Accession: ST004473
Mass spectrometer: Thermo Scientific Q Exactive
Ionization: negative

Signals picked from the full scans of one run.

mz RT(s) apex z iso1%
93.035 245 2.3e5 - -
108.920 245 2.1e5 - -
409.093 245 1.9e5 - -
156.030 245 1.8e5 - -
124.040 245 1.7e5 - -
271.228 245 1.6e5 - -
217.042 245 1.5e5 - -
165.056 245 1.5e5 - -
140.035 245 1.2e5 - -
279.099 245 1.1e5 - -
127.943 245 1.0e5 - -
128.072 245 1.0e5 - -
155.083 245 9.6e4 - -
213.150 245 9.5e4 - -
311.141 245 9.2e4 - -
243.028 245 9.0e4 - -
199.134 245 8.7e4 - -
311.223 245 8.2e4 - -
283.192 245 7.9e4 - -
349.202 245 7.7e4 - -
257.052 245 7.7e4 - -
279.160 245 7.3e4 - -
264.088 245 6.8e4 - -
227.129 245 6.8e4 - -
381.192 245 5.7e4 - -
313.239 245 5.4e4 - -
285.207 245 5.3e4 - -
122.025 245 4.5e4 - -
138.056 245 4.4e4 - -
168.057 245 4.3e4 - -
277.145 245 4.1e4 - -
239.129 245 4.0e4 - -
762.509 247 4.2e5 1 46
329.483 247 3.8e5 - -
303.980 247 3.7e5 - -
330.482 247 3.6e5 - -
125.946 247 3.4e5 - -
738.509 247 3.3e5 1 41
123.949 247 3.3e5 - -
328.485 247 3.2e5 - -
356.983 247 3.1e5 - -
250.977 247 2.8e5 - -
354.986 247 2.7e5 - -
462.990 247 2.7e5 1 30
246.983 247 2.7e5 - -
355.985 247 2.6e5 - -
247.120 247 2.6e5 - -
299.986 247 2.4e5 - -
460.993 247 2.3e5 1 38
165.078 247 2.0e5 - -
327.486 247 2.0e5 - -
790.540 247 2.0e5 1 47
106.923 247 2.0e5 - -
331.480 247 1.9e5 - -
283.097 247 1.8e5 - -
154.051 247 1.7e5 - -
305.977 247 1.5e5 - -
357.982 247 1.4e5 - -
409.986 247 1.3e5 - -
764.526 247 1.2e5 - -
184.062 247 1.2e5 - -
91.967 247 1.2e5 - -
351.218 247 1.1e5 - -
358.981 247 1.1e5 - -
299.092 247 1.1e5 - -
252.974 247 1.0e5 - -
137.083 247 1.0e5 - -
714.509 247 1.0e5 1 51
407.989 247 1.0e5 - -
209.046 247 1.0e5 - -
324.136 247 9.9e4 - -
267.091 247 9.7e4 - -
515.992 247 9.6e4 - -
490.490 247 9.5e4 - -
263.115 247 9.4e4 - -
170.046 247 9.2e4 - -
382.487 247 9.1e4 - -
277.156 247 9.1e4 - -
489.491 247 8.8e4 - -
353.988 247 8.7e4 - -
218.093 247 8.7e4 - -
466.984 247 8.7e4 - -
622.999 247 8.5e4 - -
517.990 247 8.1e4 - -
332.479 247 7.9e4 - -
185.118 247 7.6e4 - -
187.134 247 7.5e4 - -
411.984 247 7.1e4 - -
373.116 247 7.0e4 - -
110.917 247 6.1e4 - -
333.111 247 5.7e4 - -
327.218 247 5.2e4 - -
178.051 247 4.7e4 - -
110.025 247 4.3e4 - -
844.564 248 4.3e5 1 53
71.014 248 2.7e5 - -
840.533 248 2.3e5 1 52
864.577 248 1.2e5 1 57
868.564 248 1.0e5 - -
742.540 248 8.7e4 1 47
892.607 248 6.6e4 1 57
816.532 249 4.5e5 1 46
840.577 249 2.7e5 1 53
868.608 249 2.6e5 1 54
342.080 249 1.2e5 - -
96.960 249 4.8e4 - -
344.077 249 4.0e4 - -
820.563 251 1.7e5 1 47
135.895 251 1.2e5 - -
844.607 251 1.2e5 1 45
193.108 251 5.4e4 - -
842.551 251 3.8e4 - -
792.532 252 3.3e5 1 45
816.576 252 2.4e5 1 41
187.051 252 2.0e5 - -
76.970 252 1.8e5 - -
210.932 252 9.3e4 - -
250.982 252 5.6e4 - -
97.965 252 4.1e4 - -
92.899 252 3.9e4 - -
208.935 254 2.8e5 - -
95.980 254 9.3e4 - -
136.892 255 2.8e5 - -
258.921 255 1.8e5 - -
172.088 255 1.7e5 1 11
116.004 255 1.6e5 - -
216.078 255 1.3e5 - -
276.978 255 8.7e4 - -
312.909 255 8.0e4 - -
96.977 255 6.0e4 - -
119.947 255 5.9e4 - -
174.964 255 5.5e4 - -
132.900 255 5.3e4 - -
183.999 255 4.5e4 - -
181.062 257 2.9e5 - -
330.919 257 2.4e5 1 23
224.008 257 1.4e5 - -
118.001 257 1.1e5 - -
222.010 257 1.0e5 - -
169.007 257 9.0e4 - -
276.932 257 8.5e4 - -
150.887 257 5.6e4 - -
152.884 257 5.5e4 - -
257.925 257 4.2e4 - -
92.957 257 4.2e4 - -
98.967 258 2.4e5 - -
173.004 258 1.6e5 - -
110.899 258 1.1e5 - -
171.004 258 9.1e4 - -
329.923 258 6.2e4 - -
175.001 258 5.8e4 - -
156.001 258 5.6e4 - -
202.929 258 5.2e4 - -
182.002 258 5.0e4 - -
166.984 258 4.7e4 - -
220.971 258 4.3e4 - -
156.999 258 3.9e4 - -
200.932 260 1.1e5 - -
252.055 260 1.0e5 - -
237.003 260 5.0e4 - -
130.060 260 4.5e4 - -
172.958 260 4.1e4 - -
78.986 261 5.2e4 - -
405.904 261 4.0e4 - -
531.124 263 9.8e4 1 23
442.144 263 7.3e4 - -
586.125 263 4.3e4 - -
406.429 264 4.8e4 - -
132.057 267 3.9e4 - -
226.005 269 6.7e4 - -
235.006 269 4.0e4 - -
179.038 270 1.9e5 - -
220.179 270 7.3e4 - -
124.052 271 2.5e5 - -
118.970 273 4.0e4 - -
219.175 274 4.3e5 - -
205.062 276 4.3e5 1 10
187.051 277 1.3e5 - -
241.039 277 8.4e4 - -
80.965 279 4.5e4 - -
148.040 280 3.5e5 - -
136.040 285 6.1e4 - -
109.041 286 1.6e5 - -
158.046 291 2.5e5 - -
335.125 295 1.8e5 1 18
305.115 296 5.4e4 - -
371.102 298 9.4e4 - -
184.062 298 8.7e4 - -
257.068 310 4.4e4 - -
514.284 314 5.6e4 - -
928.339 317 4.2e4 - -
886.553 320 8.5e4 1 36
759.500 321 4.1e4 - -
566.999 324 3.9e4 - -
885.550 326 1.7e5 - -
755.506 326 4.1e4 - -
704.499 329 5.2e4 - -
301.108 332 8.2e4 - -
702.503 337 4.3e4 - -
916.511 339 4.1e4 - -
335.125 340 1.6e5 1 21
371.102 342 9.0e4 - -
677.998 342 4.9e4 - -
236.033 342 4.3e4 - -
919.507 346 3.9e4 - -
838.340 348 4.0e4 - -
728.671 349 4.7e4 - -
302.976 351 4.0e4 - -
333.110 353 4.5e4 - -
463.488 353 4.0e4 - -
756.505 358 6.1e4 - -
947.008 358 5.7e4 - -
495.662 359 5.2e4 - -
642.330 361 9.5e4 - -
755.506 361 4.8e4 - -
467.982 361 4.4e4 - -
589.992 361 4.2e4 - -
140.923 362 6.4e4 - -
70.927 362 6.1e4 - -
142.919 362 5.9e4 - -
943.346 362 5.0e4 - -
620.003 364 5.3e4 - -
624.661 364 5.2e4 - -
248.080 365 7.2e4 - -
870.680 365 4.9e4 - -
942.681 366 4.8e4 - -
693.669 366 3.8e4 - -
876.003 368 4.7e4 - -
180.947 368 4.4e4 - -
705.498 368 4.0e4 - -
918.508 369 8.5e4 - -
945.510 369 5.3e4 - -
607.660 369 4.3e4 - -
206.082 369 4.0e4 - -
891.007 372 6.2e4 - -
946.675 372 4.9e4 - -
355.485 372 4.7e4 - -
841.335 374 6.5e4 - -
733.330 374 5.4e4 - -
395.275 374 4.3e4 - -
661.329 375 7.5e4 - -
205.039 375 6.0e4 - -
440.482 375 5.3e4 - -
929.006 375 5.3e4 - -
555.322 375 4.9e4 - -
758.502 375 4.8e4 - -
839.671 375 4.6e4 - -
103.040 375 4.3e4 - -
227.087 376 7.2e4 - -
925.013 376 6.1e4 - -
170.071 376 5.1e4 - -
603.665 376 4.9e4 - -
122.061 378 4.1e5 - -
205.047 378 1.5e5 - -
168.136 378 8.7e4 - -
835.509 378 5.8e4 - -
769.332 378 5.5e4 - -
497.991 379 8.5e4 - -
167.054 379 7.6e4 - -
978.682 379 6.3e4 - -
916.511 379 6.1e4 - -
819.005 379 4.9e4 - -
108.045 381 1.3e5 - -
393.278 381 1.0e5 - -
947.007 381 7.3e4 - -
821.003 381 6.4e4 - -
729.004 381 6.2e4 - -
644.327 381 4.3e4 - -
755.506 381 4.2e4 - -
213.186 381 4.0e4 - -
928.340 382 8.3e4 - -
187.039 382 5.9e4 - -
622.665 382 5.3e4 - -
139.059 382 5.2e4 - -
424.992 382 5.1e4 - -
702.503 382 4.2e4 - -
167.997 384 8.8e4 - -
732.665 384 5.7e4 - -
499.323 384 5.6e4 - -
676.001 384 4.7e4 - -
757.503 385 6.8e4 - -
982.008 385 4.0e4 - -
106.041 387 2.5e5 - -
161.047 387 1.2e5 - -
278.477 387 7.0e4 - -
319.241 387 4.8e4 - -
121.053 387 4.7e4 - -
122.025 387 4.1e4 - -
931.760 387 4.1e4 - -
890.009 387 4.1e4 - -
169.007 387 4.0e4 - -
731.001 388 1.3e5 - -
691.339 388 7.7e4 - -
566.999 388 6.8e4 - -
732.999 388 6.7e4 - -
703.501 388 5.7e4 - -
358.480 388 5.0e4 - -
207.044 388 4.8e4 - -
372.304 389 6.9e4 - -
943.512 389 5.7e4 - -
747.670 389 4.8e4 - -
287.034 389 4.5e4 - -
379.491 389 4.1e4 - -
183.060 391 2.6e5 - -
89.043 391 4.8e4 - -
215.071 392 1.3e5 - -
74.024 392 9.5e4 - -
168.137 392 7.4e4 - -
179.094 392 7.0e4 - -
656.669 392 5.1e4 - -
639.001 394 5.7e4 - -
534.991 394 5.1e4 - -
293.176 395 1.4e5 - -
365.247 395 8.8e4 - -
219.141 395 5.5e4 - -
203.052 397 2.1e5 - -
585.997 397 6.3e4 - -
535.657 397 5.5e4 - -
138.067 397 3.9e4 - -
661.995 398 6.5e4 - -
890.508 398 6.0e4 - -
924.346 398 5.3e4 - -
749.002 398 5.3e4 - -
165.078 399 3.6e5 - -
137.083 399 1.3e5 - -
608.326 399 5.7e4 - -
162.020 399 5.1e4 - -
948.005 399 5.0e4 - -
180.947 399 4.7e4 - -
461.658 401 1.2e5 - -
941.017 401 4.0e4 - -
218.934 402 5.9e4 - -
70.927 404 8.8e4 - -
142.918 404 8.7e4 - -
251.115 404 8.1e4 - -
195.888 404 7.0e4 - -
72.923 404 7.0e4 - -
273.484 404 6.4e4 - -
221.041 407 6.8e4 - -
497.991 407 5.4e4 - -
442.659 407 5.2e4 - -
152.035 407 4.3e4 - -
876.004 408 8.6e4 - -
349.996 408 4.4e4 - -
833.346 408 4.0e4 - -
326.487 410 2.0e5 - -
839.504 410 8.9e4 - -
942.680 410 8.3e4 - -
424.991 410 7.3e4 - -
728.671 410 6.7e4 - -
820.338 410 6.6e4 - -
982.009 410 5.4e4 - -
785.668 411 1.5e5 - -
658.666 411 1.5e5 - -
296.617 411 9.8e4 - -
143.028 411 8.6e4 - -
533.659 411 7.2e4 - -
179.035 411 5.6e4 - -
140.923 412 8.6e4 - -
149.024 412 7.7e4 - -
243.028 412 6.4e4 - -
241.031 414 1.7e5 - -
841.002 414 1.1e5 - -
430.317 414 9.5e4 - -
70.965 414 8.5e4 - -
252.055 415 7.9e4 - -
192.067 417 1.7e5 - -
304.978 417 1.5e5 - -
676.334 417 1.3e5 - -
447.984 417 1.1e5 - -
875.338 417 1.1e5 - -
980.013 417 9.3e4 - -
917.510 417 8.2e4 - -
891.507 417 6.2e4 - -
426.988 418 3.4e5 - -
178.051 418 3.2e5 - -
385.482 418 2.8e5 - -
764.673 418 1.9e5 - -
786.334 418 1.8e5 - -
802.670 418 1.7e5 - -
640.999 418 1.7e5 - -
514.661 418 1.7e5 - -
659.332 418 1.7e5 - -
642.995 418 1.6e5 - -
872.675 418 1.5e5 - -
482.654 418 1.5e5 - -
140.922 418 1.4e5 - -
781.675 418 1.4e5 3 71
142.918 418 1.3e5 - -
70.927 418 1.3e5 - -
587.329 418 1.3e5 - -
408.655 418 1.3e5 - -
837.507 418 1.3e5 - -
147.066 418 1.2e5 - -
927.675 418 1.1e5 - -
979.348 418 1.1e5 - -
87.946 418 1.1e5 - -
72.923 418 1.0e5 - -
195.889 418 9.9e4 - -
141.973 418 8.8e4 - -
